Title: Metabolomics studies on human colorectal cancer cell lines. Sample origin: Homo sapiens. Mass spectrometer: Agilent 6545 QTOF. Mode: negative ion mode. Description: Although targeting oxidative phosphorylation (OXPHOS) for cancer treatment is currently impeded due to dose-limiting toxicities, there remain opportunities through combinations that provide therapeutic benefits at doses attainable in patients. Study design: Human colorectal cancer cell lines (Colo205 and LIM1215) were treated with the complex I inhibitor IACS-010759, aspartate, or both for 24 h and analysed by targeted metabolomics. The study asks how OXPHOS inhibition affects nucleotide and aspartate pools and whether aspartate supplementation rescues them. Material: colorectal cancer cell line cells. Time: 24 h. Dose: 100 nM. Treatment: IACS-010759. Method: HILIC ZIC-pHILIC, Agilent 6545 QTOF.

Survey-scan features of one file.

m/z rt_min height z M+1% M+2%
257.159 4.35 2.6e3 - - -
347.199 4.35 2.3e3 - - -
721.500 4.35 2.2e3 - - -
375.200 4.35 2.2e3 - - -
342.185 4.36 5.4e3 - - -
433.067 4.36 2.7e3 - - -
862.592 4.36 2.5e3 - - -
247.154 4.36 2.4e3 - - -
235.188 4.37 1.1e4 - - -
225.089 4.37 1.1e4 - - -
225.109 4.37 6.5e3 - - -
223.170 4.37 6.0e3 - - -
213.112 4.37 4.7e3 - - -
240.100 4.37 4.6e3 - - -
331.001 4.37 3.1e3 - - -
240.119 4.37 2.9e3 - - -
213.131 4.37 2.2e3 - - -
344.999 4.38 4.4e3 - - -
238.146 4.38 3.4e3 - - -
644.986 4.38 3.0e3 - - -
594.988 4.40 3.5e3 - - -
317.183 4.41 3.9e3 - - -
240.160 4.41 2.4e3 - - -
120.053 4.42 6.9e3 - - -
444.996 4.42 4.8e3 - - -
791.574 4.42 2.9e3 - - -
562.900 4.42 2.2e3 - - -
560.900 4.43 5.4e3 - - -
171.102 4.43 3.3e3 - - -
111.001 4.43 2.4e3 - - -
380.999 4.43 2.3e3 - - -
245.004 4.44 4.6e3 - - -
236.173 4.44 3.8e3 - - -
326.030 4.44 3.2e3 - - -
556.351 4.44 2.8e3 - - -
255.157 4.44 2.7e3 - - -
317.160 4.45 8.5e3 1 19 -
315.179 4.46 2.7e3 - - -
536.529 4.46 2.7e3 - - -
252.034 4.46 2.6e3 - - -
189.031 4.47 2.5e3 - - -
840.535 4.49 3.0e3 - - -
155.071 4.50 5.2e3 - - -
189.113 4.51 9.3e3 - - -
243.123 4.51 6.8e3 - - -
189.130 4.51 5.0e3 - - -
544.991 4.51 4.0e3 - - -
115.076 4.51 3.1e3 - - -
175.114 4.51 2.3e3 - - -
526.349 4.52 4.9e3 - - -
214.144 4.52 4.6e3 - - -
444.996 4.52 4.2e3 - - -
175.097 4.52 4.2e3 - - -
217.108 4.52 3.4e3 - - -
87.009 4.52 3.3e3 - - -
205.108 4.52 3.2e3 - - -
183.102 4.52 3.0e3 - - -
155.086 4.52 2.8e3 - - -
419.077 4.52 2.7e3 - - -
435.105 4.52 2.5e3 - - -
214.162 4.52 2.5e3 - - -
233.137 4.52 2.5e3 - - -
112.985 4.52 2.2e3 - - -
289.152 4.53 9.1e3 - - -
197.155 4.53 6.2e3 - - -
213.076 4.53 5.1e3 - - -
201.077 4.53 4.4e3 - - -
301.163 4.53 3.7e3 - - -
227.092 4.53 3.6e3 - - -
185.082 4.53 3.3e3 - - -
187.097 4.53 3.3e3 - - -
345.154 4.53 3.2e3 - - -
287.172 4.53 3.1e3 - - -
197.172 4.53 3.1e3 - - -
315.143 4.53 2.8e3 - - -
344.149 4.53 2.7e3 - - -
111.008 4.53 2.6e3 - - -
285.133 4.53 2.5e3 - - -
255.123 4.53 2.3e3 - - -
214.109 4.53 2.3e3 - - -
301.186 4.53 2.2e3 - - -
287.149 4.54 5.2e3 - - -
512.332 4.54 5.0e3 - - -
273.134 4.54 5.0e3 - - -
215.092 4.54 4.6e3 - - -
259.118 4.54 3.9e3 - - -
227.146 4.54 3.8e3 - - -
245.103 4.54 3.4e3 - - -
157.087 4.54 3.3e3 - - -
187.061 4.54 3.3e3 - - -
348.180 4.54 3.1e3 - - -
203.092 4.54 3.1e3 - - -
231.122 4.54 3.0e3 - - -
89.024 4.54 3.0e3 - - -
261.132 4.54 2.8e3 - - -
329.158 4.54 2.7e3 - - -
173.081 4.54 2.6e3 - - -
231.086 4.54 2.6e3 - - -
301.127 4.54 2.5e3 - - -
373.104 4.54 2.5e3 - - -
215.126 4.54 2.2e3 - - -
694.342 4.55 1.1e4 1 33 -
227.128 4.55 7.9e3 - - -
211.115 4.55 6.7e3 - - -
167.107 4.55 2.6e3 - - -
850.396 4.55 2.5e3 - - -
257.102 4.55 2.4e3 - - -
199.061 4.55 2.4e3 - - -
293.123 4.55 2.3e3 - - -
229.107 4.56 3.0e3 - - -
189.035 4.58 2.2e3 - - -
220.066 4.58 2.2e3 - - -
560.900 4.60 7.2e3 - - -
785.540 4.62 2.9e3 - - -
844.600 4.64 3.5e3 1 64 -
807.570 4.64 2.9e3 - - -
112.028 4.64 2.2e3 - - -
298.173 4.67 2.9e3 - - -
603.986 4.67 2.4e3 - - -
189.031 4.68 2.4e3 - - -
196.045 4.69 2.4e3 - - -
844.564 4.70 3.7e3 - - -
213.111 4.71 2.4e3 - - -
120.053 4.72 6.8e3 - - -
840.541 4.72 2.3e3 1 69 -
904.552 4.72 2.2e3 - - -
767.571 4.76 2.9e3 - - -
238.145 4.76 2.3e3 - - -
435.105 4.81 2.2e3 - - -
416.112 4.85 2.4e3 - - -
297.190 4.86 5.4e3 - - -
418.099 4.86 4.5e3 - - -
835.572 4.86 2.2e3 - - -
231.004 4.87 3.5e3 - - -
874.657 4.87 2.8e3 - - -
836.537 4.87 2.7e3 - - -
842.549 4.88 3.6e3 - - -
227.146 4.88 2.8e3 - - -
842.581 4.88 2.4e3 - - -
341.183 4.90 2.2e3 - - -
842.556 4.93 3.2e3 - - -
250.977 4.93 2.8e3 - - -
603.987 4.93 2.5e3 - - -
227.092 4.96 2.2e3 - - -
169.098 4.97 3.7e3 - - -
311.188 4.98 2.7e3 - - -
188.092 4.99 3.4e3 - - -
700.558 4.99 2.6e3 - - -
742.568 5.00 2.8e3 1 65 -
122.898 5.02 6.0e3 - - -
594.989 5.03 2.4e3 - - -
394.998 5.06 3.2e3 - - -
766.567 5.07 5.6e3 - - -
190.071 5.08 3.4e3 - - -
173.045 5.09 3.0e3 - - -
435.106 5.11 3.3e3 - - -
144.045 5.11 2.7e3 - - -
444.995 5.14 3.4e3 - - -
122.912 5.14 3.0e3 - - -
544.992 5.15 2.8e3 - - -
238.127 5.16 2.5e3 - - -
303.144 5.17 2.2e3 - - -
154.037 5.18 2.4e3 - - -
231.004 5.20 3.6e3 - - -
842.550 5.20 2.5e3 - - -
847.637 5.20 2.3e3 - - -
416.111 5.21 2.9e3 - - -
560.899 5.23 6.0e3 - - -
236.093 5.24 6.1e3 - - -
594.988 5.24 2.4e3 - - -
766.568 5.25 3.3e3 - - -
236.111 5.25 3.2e3 - - -
250.976 5.25 2.5e3 - - -
112.015 5.26 4.3e3 - - -
188.035 5.29 4.1e3 - - -
354.051 5.29 2.2e3 - - -
188.052 5.32 2.3e3 - - -
644.986 5.32 2.2e3 - - -
120.053 5.39 7.0e3 - - -
196.028 5.39 6.2e3 - - -
196.045 5.39 3.1e3 - - -
220.064 5.44 2.8e3 - - -
848.638 5.47 3.6e3 - - -
166.070 5.48 2.3e3 - - -
191.017 5.48 2.2e3 - - -
352.097 5.49 2.6e3 - - -
190.053 5.53 6.2e3 - - -
560.900 5.53 4.9e3 - - -
190.071 5.53 3.7e3 - - -
188.939 5.55 2.6e3 - - -
139.015 5.55 2.4e3 - - -
766.567 5.56 2.6e3 - - -
544.992 5.58 2.8e3 - - -
250.977 5.58 2.5e3 - - -
418.099 5.60 4.6e3 - - -
95.981 5.62 2.3e3 - - -
258.941 5.62 2.3e3 - - -
76.981 5.65 2.7e3 - - -
494.995 5.67 3.9e3 - - -
250.976 5.67 3.4e3 - - -
